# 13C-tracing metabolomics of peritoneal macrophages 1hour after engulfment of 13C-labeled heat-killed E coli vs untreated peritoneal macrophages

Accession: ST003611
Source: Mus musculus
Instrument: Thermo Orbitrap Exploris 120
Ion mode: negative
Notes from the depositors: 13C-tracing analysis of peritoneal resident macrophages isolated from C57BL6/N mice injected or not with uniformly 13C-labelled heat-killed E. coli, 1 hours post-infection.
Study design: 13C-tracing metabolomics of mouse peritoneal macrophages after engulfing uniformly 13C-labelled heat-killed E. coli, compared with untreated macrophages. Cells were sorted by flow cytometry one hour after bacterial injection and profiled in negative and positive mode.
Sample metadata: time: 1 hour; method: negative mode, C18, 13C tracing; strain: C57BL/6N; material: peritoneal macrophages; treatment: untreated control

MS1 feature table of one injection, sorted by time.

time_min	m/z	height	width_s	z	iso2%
1.98	747.566	6.3e5	12	1	-
1.98	313.202	5.0e5	3	-	-
1.98	284.223	4.6e5	2	-	-
1.98	747.473	4.4e5	1	1	-
1.98	457.245	3.8e5	11	-	-
1.98	480.310	3.4e5	3	-	-
1.98	411.242	2.5e5	2	-	-
1.98	356.172	2.1e5	1	-	-
1.98	118.927	1.5e5	4	-	-
1.98	156.991	1.1e5	2	-	-
1.98	401.218	7.1e5	12	1	-
1.98	270.208	4.4e5	2	-	-
1.98	236.105	3.3e5	1	-	-
1.98	765.548	3.0e5	15	-	-
1.98	357.265	2.7e5	2	-	-
1.98	267.160	2.6e5	3	-	-
1.98	515.286	2.2e5	9	-	-
1.98	343.249	2.2e5	9	-	-
1.98	431.265	2.1e5	9	-	-
1.98	805.616	2.1e5	19	-	-
1.98	483.260	1.7e5	10	-	-
1.98	317.124	1.6e5	4	-	-
1.98	231.160	1.6e5	3	-	-
1.98	163.077	1.4e5	2	-	-
1.98	261.134	1.4e5	2	-	-
1.99	524.299	6.8e5	2	1	-
1.99	269.176	6.8e5	7	-	-
1.99	381.247	3.0e5	2	-	-
1.99	291.160	2.9e5	3	-	-
1.99	403.270	2.6e5	3	-	-
1.99	499.255	2.5e5	15	-	-
1.99	411.203	2.4e5	12	-	-
1.99	360.174	2.2e5	2	-	-
1.99	557.297	2.2e5	5	-	-
1.99	363.166	1.9e5	2	-	-
1.99	517.302	1.7e5	9	-	-
1.99	333.192	1.6e5	4	-	-
1.99	243.087	1.5e5	2	-	-
1.99	589.323	1.3e5	2	-	-
1.99	418.215	4.2e5	2	-	-
1.99	385.223	3.4e5	15	-	-
1.99	221.155	2.1e5	1	-	-
1.99	737.537	1.5e5	2	-	-
1.99	332.180	1.1e5	2	-	-
2.00	329.197	6.7e5	6	1	-
2.00	580.362	4.0e5	2	-	-
2.00	208.062	3.4e5	2	-	-
2.00	911.461	2.7e5	1	-	-
2.00	287.114	1.3e5	3	-	-
2.00	321.211	5.9e5	1	-	-
2.00	387.239	4.6e5	6	-	-
2.00	297.047	4.2e5	2	-	-
2.00	387.287	4.0e5	2	-	-
2.00	166.051	3.4e5	2	-	-
2.00	903.463	2.3e5	1	2	-
2.00	778.560	1.9e5	14	-	-
2.01	405.213	7.0e5	2	-	-
2.01	425.258	6.8e5	2	-	-
2.01	155.108	3.5e5	7	-	-
2.01	963.407	3.0e5	1	-	-
2.01	351.220	2.2e5	3	-	-
2.01	557.461	2.0e5	3	-	-
2.01	309.171	1.3e5	2	-	-
2.01	295.155	1.2e5	4	-	-
2.01	489.278	6.5e5	2	1	-
2.01	764.544	5.4e5	18	-	-
2.01	211.127	4.4e5	8	-	-
2.01	571.312	3.9e5	3	-	-
2.01	217.181	3.3e5	2	-	-
2.01	872.694	2.6e5	14	-	-
2.01	248.080	2.3e5	3	-	-
2.01	513.308	2.2e5	6	-	-
2.01	289.166	1.4e5	7	-	-
2.01	803.564	1.4e5	4	-	-
2.01	301.202	5.0e5	4	-	-
2.01	355.213	3.0e5	12	-	-
2.01	215.051	2.9e5	2	-	-
2.01	361.223	2.1e5	5	-	-
2.01	405.268	1.8e5	9	-	-
2.01	425.218	1.7e5	10	-	-
2.01	805.579	1.6e5	15	-	-
2.01	463.255	1.0e5	2	-	-
2.02	185.155	2.9e5	9	-	-
2.02	395.247	1.8e5	1	-	-
2.02	289.129	1.5e5	3	-	-
2.02	531.318	1.4e5	3	-	-
2.02	405.250	1.3e5	4	-	-
2.02	375.239	3.0e5	3	-	-
2.02	762.528	2.7e5	16	-	-
2.02	664.066	2.0e5	1	-	-
2.02	766.415	1.9e5	7	-	-
2.02	397.260	1.7e5	6	-	-
2.02	439.273	1.5e5	1	-	-
2.02	732.483	1.4e5	3	-	-
2.02	412.171	1.4e5	5	-	-
2.02	751.548	1.4e5	2	-	-
2.03	473.403	8.6e5	3	1	-
2.03	281.176	5.0e5	2	-	-
2.03	327.218	4.4e5	8	-	-
2.03	327.254	4.2e5	2	-	-
2.03	315.218	4.1e5	3	-	-
2.03	237.150	3.0e5	2	-	-
2.03	449.312	2.4e5	3	-	-
2.03	437.268	2.3e5	4	-	-
2.03	216.169	2.2e5	2	-	-
2.03	513.271	2.2e5	11	-	-
2.03	743.542	1.8e5	10	-	-
2.03	453.249	1.3e5	5	-	-
2.03	347.208	3.7e5	2	-	-
2.03	455.266	2.5e5	14	-	-
2.03	477.271	1.6e5	6	-	-
2.03	447.260	1.5e5	7	-	-
2.03	245.176	1.5e5	2	-	-
2.03	134.047	1.3e5	2	-	-
2.04	299.186	7.3e5	2	-	-
2.04	366.268	1.4e5	2	-	-
2.04	132.900	1.2e5	2	-	-
2.04	271.192	6.9e5	5	1	-
2.04	285.171	6.4e5	13	-	-
2.04	224.028	5.8e5	2	-	-
2.04	413.255	2.7e5	10	-	-
2.04	501.271	2.5e5	17	-	-
2.04	503.286	2.0e5	10	-	-
2.04	758.498	1.9e5	8	-	-
2.04	284.223	1.8e5	2	-	-
2.04	775.532	1.6e5	3	-	-
2.04	275.223	1.5e5	1	-	-
2.04	789.613	1.4e5	4	-	-
2.04	375.278	1.4e5	3	-	-
2.04	213.077	1.4e5	5	-	-
2.04	573.328	1.3e5	2	-	-
2.05	585.328	7.5e5	2	1	-
2.05	776.544	3.7e5	15	-	-
2.05	445.187	3.4e5	2	-	-
2.05	225.150	3.3e5	2	-	-
2.05	353.234	2.1e5	6	-	-
2.05	421.263	1.7e5	11	-	-
2.05	832.607	1.3e5	4	-	-
2.05	418.271	1.3e5	3	-	-
2.05	217.072	1.0e5	4	-	-
2.05	804.612	3.9e5	21	-	-
2.05	357.123	3.3e5	8	-	-
2.05	802.560	2.7e5	10	-	-
2.05	444.143	1.8e5	5	-	-
2.05	759.566	1.6e5	10	-	-
2.05	845.675	1.6e5	8	-	-
2.05	251.165	1.6e5	2	-	-
2.05	958.518	1.4e5	6	-	-
2.05	727.548	1.4e5	5	-	-
2.05	571.349	1.2e5	2	-	-
2.05	191.071	9.5e5	2	-	-
2.05	429.180	5.4e5	12	-	-
2.05	774.528	2.8e5	10	-	-
2.05	359.263	2.3e5	12	-	-
2.05	527.287	1.6e5	4	-	-
2.05	959.523	1.5e5	5	-	-
2.05	545.297	1.4e5	5	-	-
2.05	814.559	1.4e5	5	-	-
2.05	384.175	1.3e5	4	-	-
2.06	305.176	7.4e5	2	-	-
2.06	371.138	7.2e5	11	-	-
2.06	255.160	5.5e5	2	-	-
2.06	395.244	4.6e5	2	-	-
2.06	811.533	4.0e5	9	-	-
2.06	163.076	3.9e5	2	-	-
2.06	357.228	3.8e5	10	1	-
2.06	191.108	3.5e5	2	-	-
2.06	459.296	2.0e5	7	-	-
2.06	371.226	1.7e5	2	-	-
2.06	497.276	1.7e5	5	-	-
2.06	515.323	1.6e5	8	-	-
2.06	782.497	1.5e5	6	-	-
2.06	519.281	1.3e5	3	-	-
2.06	389.237	1.0e5	3	-	-
2.06	740.523	1.0e5	2	-	-
2.06	229.145	6.2e5	2	-	-
2.06	473.218	6.2e5	2	-	-
2.06	311.117	3.3e5	9	-	-
2.06	97.328	3.1e5	5	-	-
2.06	387.275	2.1e5	12	-	-
2.06	808.513	1.8e5	6	-	-
2.06	407.283	1.7e5	5	-	-
2.06	559.312	1.6e5	5	-	-
2.06	439.271	1.6e5	2	-	-
2.06	201.113	1.6e5	9	-	-
2.06	203.092	1.5e5	3	-	-
2.06	411.276	1.4e5	3	-	-
2.06	221.104	9.8e4	3	-	-
2.07	443.265	2.5e5	11	-	-
2.07	225.113	1.6e5	4	-	-
2.07	331.213	1.5e5	3	-	-
2.07	804.576	3.5e5	14	-	-
2.07	223.134	3.2e5	2	-	-
2.07	447.224	1.5e5	4	-	-
2.08	287.187	4.9e5	2	-	-
2.08	528.273	4.9e5	3	1	-
2.08	419.283	4.1e5	17	-	-
2.08	763.594	2.5e5	10	-	-
2.08	369.228	2.4e5	11	-	-
2.08	557.333	1.8e5	4	-	-
2.08	470.286	1.1e5	2	-	-
2.08	383.175	7.1e5	15	-	-
2.08	195.139	6.0e5	2	-	-
2.08	399.239	3.9e5	8	-	-
2.08	295.192	3.8e5	2	-	-
2.08	383.244	3.0e5	7	-	-
2.08	435.278	2.8e5	16	-	-
2.08	160.038	1.3e5	6	-	-
2.08	389.182	1.2e5	2	-	-
2.09	97.328	3.4e5	1	-	-
2.09	599.344	1.3e5	2	-	-
2.09	390.295	1.1e5	1	-	-
2.09	207.139	4.1e5	2	-	-
2.09	299.081	2.2e5	1	-	-
2.09	499.292	2.1e5	13	-	-
2.09	763.532	1.5e5	2	-	-
2.09	312.823	1.3e5	2	-	-
2.10	297.207	7.3e5	2	-	-
2.10	443.196	6.2e5	13	-	-
2.10	385.260	4.2e5	7	-	-
2.10	298.211	2.8e5	2	-	-
2.10	445.200	2.7e5	1	-	-
2.10	820.600	2.5e5	15	-	-
2.10	199.170	1.3e5	6	-	-
2.10	857.676	1.3e5	3	-	-
2.10	169.123	5.9e5	4	-	-
2.10	366.163	4.9e5	14	-	-
2.10	367.161	4.8e5	12	-	-
2.10	457.281	2.8e5	9	-	-
2.10	499.419	2.5e5	1	-	-
2.10	217.108	2.1e5	4	-	-
2.10	841.579	2.0e5	15	-	-
2.10	830.628	1.5e5	4	-	-
2.10	383.208	1.4e5	3	-	-
2.10	527.323	1.4e5	3	-	-
2.10	118.016	1.1e5	2	-	-
2.10	158.127	8.9e5	2	-	-
2.10	844.608	6.1e5	19	-	-
2.10	793.580	3.9e5	16	-	-
2.10	448.167	1.6e5	5	-	-
2.10	571.476	1.5e5	3	-	-
2.10	333.156	1.3e5	3	-	-
2.11	330.265	6.8e5	2	1	-
2.11	449.174	5.4e5	2	-	-
2.11	389.336	2.6e5	8	-	-
2.11	371.066	2.3e5	1	-	-
2.11	443.301	2.0e5	13	-	-
2.11	445.281	1.8e5	10	-	-
2.11	539.325	1.8e5	5	-	-
2.11	485.312	1.5e5	10	-	-
2.11	118.918	1.1e5	3	-	-
2.11	371.244	1.0e6	3	-	-
2.11	571.328	4.2e5	1	1	-
2.11	369.265	3.5e5	5	-	-
2.11	441.286	2.6e5	4	-	-
2.11	415.270	2.0e5	14	-	-
2.11	351.217	1.9e5	2	-	-
2.11	724.528	1.6e5	2	-	-
2.11	451.171	1.5e5	1	-	-
2.11	379.197	1.2e5	2	-	-
2.12	443.142	6.2e5	15	-	-
2.12	355.249	4.2e5	2	-	-
2.12	631.516	3.7e5	2	-	-
2.12	565.396	3.5e5	1	-	-
2.12	367.249	3.2e5	6	-	-
2.12	541.303	2.1e5	4	-	-
2.12	219.088	1.8e5	13	-	-
2.12	764.599	1.8e5	8	-	-
2.12	381.228	1.5e5	2	-	-
2.12	587.341	1.4e5	1	-	-
2.12	393.313	1.4e5	4	-	-
2.12	243.160	5.6e5	2	-	-
2.12	167.144	5.3e5	2	-	-
2.12	239.126	4.5e5	1	-	-
2.12	154.064	2.9e5	1	-	-
2.12	501.398	2.1e5	1	-	-
2.12	541.429	1.7e5	1	-	-
2.12	397.296	1.3e5	2	-	-
2.13	561.401	8.2e5	1	1	-
2.13	329.234	6.3e5	3	-	-
2.13	253.181	4.6e5	3	-	-
2.13	464.315	2.4e5	4	-	-
2.13	373.260	2.0e5	11	-	-
2.13	397.260	1.9e5	4	-	-
2.13	702.535	1.7e5	4	-	-
2.13	483.333	1.7e5	2	-	-
2.13	409.262	1.7e5	4	-	-
2.13	345.228	1.6e5	3	-	-
2.13	814.558	1.3e5	4	-	-
2.13	287.114	1.2e5	4	-	-
2.13	311.223	9.2e5	5	-	-
2.13	194.082	4.7e5	2	-	-
2.13	385.296	2.3e5	10	-	-
2.13	483.297	2.2e5	10	-	-
2.13	372.247	2.2e5	3	-	-
2.13	501.307	2.0e5	11	-	-
2.13	555.317	1.9e5	4	-	-
2.14	297.171	3.6e5	2	-	-
2.14	277.181	1.9e5	1	-	-
2.14	399.312	1.8e5	2	-	-
2.14	545.263	1.3e5	2	-	-
2.14	453.286	1.1e5	2	-	-
2.14	299.099	2.5e5	5	-	-
2.14	147.959	2.5e5	3	-	-
2.14	427.270	1.9e5	11	-	-
2.14	289.129	1.7e5	4	-	-
2.14	431.265	1.5e5	4	-	-
2.14	237.150	1.2e5	3	-	-
2.14	417.268	5.7e5	16	-	-
2.14	389.273	5.6e5	18	-	-
2.14	357.247	4.8e5	14	-	-
2.14	329.270	2.2e5	2	-	-
2.14	66.010	1.7e5	14	-	-
2.14	267.197	1.7e5	4	-	-
2.14	401.291	1.6e5	5	-	-
2.14	339.218	1.5e5	3	-	-
2.14	341.270	1.3e5	2	-	-
2.14	832.607	1.3e5	2	-	-
2.14	758.497	1.2e5	2	-	-
2.15	459.327	2.2e5	17	-	-
2.15	314.242	2.1e5	6	-	-
2.15	791.543	1.7e5	5	-	-
2.15	391.197	1.2e5	2	-	-
2.15	253.145	9.5e5	2	-	-
2.15	521.387	1.5e5	1	-	-
2.15	517.302	1.4e5	4	-	-
2.16	404.293	6.2e5	14	-	-
2.16	343.268	5.0e5	13	-	-
2.16	681.443	4.2e5	2	-	-
2.16	725.469	3.1e5	1	-	-
2.16	413.197	2.6e5	1	-	-
2.16	365.203	2.3e5	6	-	-
2.16	769.496	2.3e5	1	-	-
2.16	503.163	2.3e5	11	-	-
2.16	375.278	2.1e5	11	-	-
2.16	471.296	1.7e5	13	-	-
2.16	490.892	1.0e6	2	-	-
2.16	318.905	7.4e5	2	-	-
2.16	486.898	6.3e5	1	-	-
2.16	316.908	5.8e5	2	-	-
2.16	343.249	5.7e5	2	-	-
2.16	227.202	5.1e5	10	-	-
2.16	352.202	3.9e5	8	-	-
2.16	637.417	3.6e5	2	-	-
2.16	282.928	3.5e5	1	-	-
2.16	476.876	3.1e5	1	-	-
2.16	491.870	2.5e5	1	-	-
2.16	353.206	2.2e5	14	-	-
2.16	864.576	2.1e5	9	-	-
2.16	365.232	2.1e5	7	-	-
2.16	472.882	2.0e5	1	-	-
2.16	309.207	2.0e5	9	-	-
2.16	417.286	1.9e5	3	-	-
2.16	455.302	1.8e5	4	-	-
2.16	118.927	1.8e5	8	-	-
2.16	654.360	1.6e5	3	-	-
2.16	199.134	1.5e5	2	-	-
2.16	239.092	1.2e5	3	-	-
2.16	764.524	1.1e5	2	-	-
2.17	817.580	6.4e5	21	-	-
2.17	320.902	3.7e5	2	-	-
2.17	492.889	3.6e5	1	-	-
2.17	474.879	3.4e5	1	-	-
2.17	271.192	3.4e5	6	-	-
2.17	280.931	3.1e5	1	-	-
2.17	434.865	3.1e5	1	-	-
2.17	323.223	2.8e5	3	-	-
2.17	365.233	2.6e5	6	-	-
2.17	307.205	2.0e5	2	-	-
2.17	273.207	1.9e5	2	-	-
2.17	780.592	1.7e5	5	-	-
2.17	575.417	1.2e5	1	-	-
2.17	272.231	1.0e5	2	-	-
2.17	604.462	2.4e5	1	-	-
2.17	569.333	2.1e5	1	-	-
2.17	390.295	1.8e5	6	-	-
2.17	312.226	1.6e5	5	-	-
2.17	503.287	1.5e5	4	-	-
2.17	597.367	1.5e5	3	-	-
2.18	299.223	4.8e5	2	-	-
2.18	593.391	4.8e5	2	-	-
2.18	378.250	4.3e5	2	-	-
2.18	391.290	3.9e5	24	-	-
2.18	346.260	3.6e5	2	-	-
2.18	665.449	2.9e5	1	-	-
2.18	405.286	2.8e5	7	-	-
2.18	429.286	2.7e5	9	-	-
2.18	303.181	2.5e5	1	-	-
2.18	623.347	2.4e5	1	-	-
2.18	267.197	1.9e5	4	-	-
2.18	407.283	1.6e5	2	-	-
2.18	83.050	9.3e5	2	-	-
2.18	127.040	7.3e5	2	-	-
2.18	183.139	5.9e5	4	-	-
2.18	351.231	3.6e5	2	-	-
2.18	549.365	3.4e5	2	-	-
2.18	731.569	3.3e5	1	1	-
2.18	339.179	3.2e5	1	-	-
2.18	353.164	3.1e5	1	-	-
2.18	515.359	2.8e5	1	-	-
